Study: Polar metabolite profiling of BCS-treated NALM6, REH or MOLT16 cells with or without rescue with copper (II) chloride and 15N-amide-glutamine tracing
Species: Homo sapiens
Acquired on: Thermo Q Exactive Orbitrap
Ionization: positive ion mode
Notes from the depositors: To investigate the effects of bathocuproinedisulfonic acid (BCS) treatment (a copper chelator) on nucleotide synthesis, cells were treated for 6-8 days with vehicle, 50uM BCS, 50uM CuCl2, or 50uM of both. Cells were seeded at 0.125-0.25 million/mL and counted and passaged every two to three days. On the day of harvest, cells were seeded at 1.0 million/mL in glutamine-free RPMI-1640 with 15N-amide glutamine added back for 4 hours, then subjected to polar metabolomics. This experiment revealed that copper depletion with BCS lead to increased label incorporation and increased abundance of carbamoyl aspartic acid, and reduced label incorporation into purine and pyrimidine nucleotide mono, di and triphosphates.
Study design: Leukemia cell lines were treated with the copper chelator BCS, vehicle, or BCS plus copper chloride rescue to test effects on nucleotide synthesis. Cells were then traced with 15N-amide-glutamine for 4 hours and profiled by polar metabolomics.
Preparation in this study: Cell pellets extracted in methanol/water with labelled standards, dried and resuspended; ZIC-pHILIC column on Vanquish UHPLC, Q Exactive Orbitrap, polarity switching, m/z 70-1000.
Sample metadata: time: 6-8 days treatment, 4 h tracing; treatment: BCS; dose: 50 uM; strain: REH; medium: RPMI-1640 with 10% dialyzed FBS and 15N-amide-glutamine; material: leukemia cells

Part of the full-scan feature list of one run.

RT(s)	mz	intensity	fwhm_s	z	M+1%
64	304.898	7.5e4	11	-	-
67	124.124	1.6e5	18	-	-
69	86.084	6.3e5	8	-	-
69	98.048	2.2e5	18	-	-
69	86.073	1.5e5	5	-	-
69	99.068	1.4e5	6	-	-
69	70.065	1.1e5	47	-	-
69	98.079	8.1e4	9	-	-
70	124.051	4.1e5	24	-	-
72	230.175	7.6e4	65	-	-
81	461.206	8.2e4	78	-	-
82	124.081	2.5e5	23	-	-
82	99.068	9.2e4	11	-	-
84	294.115	8.1e4	74	-	-
85	153.103	8.8e4	26	-	-
85	237.109	8.4e4	20	-	-
85	300.200	7.6e4	11	-	-
88	182.191	4.2e5	53	1	17
91	124.083	4.7e5	30	-	-
91	204.088	8.5e4	89	-	-
94	219.099	8.2e4	20	-	-
94	536.166	7.9e4	77	-	-
96	98.048	1.3e5	14	-	-
97	909.543	1.5e5	6	-	-
99	812.541	4.5e5	15	1	48
99	816.574	2.6e5	19	-	-
99	930.605	1.8e5	10	-	-
100	627.532	9.7e5	13	1	45
100	838.553	9.3e5	16	1	62
100	836.537	7.7e5	16	1	60
100	902.391	7.5e5	10	1	55
100	788.541	6.1e5	15	1	46
100	887.560	5.6e5	10	1	51
100	885.363	3.6e5	10	-	-
100	538.520	3.4e5	19	-	-
100	90.065	3.1e5	7	-	-
100	943.414	2.2e5	6	-	-
100	81.393	1.8e5	18	-	-
100	885.543	1.5e5	12	-	-
100	932.622	1.4e5	6	-	-
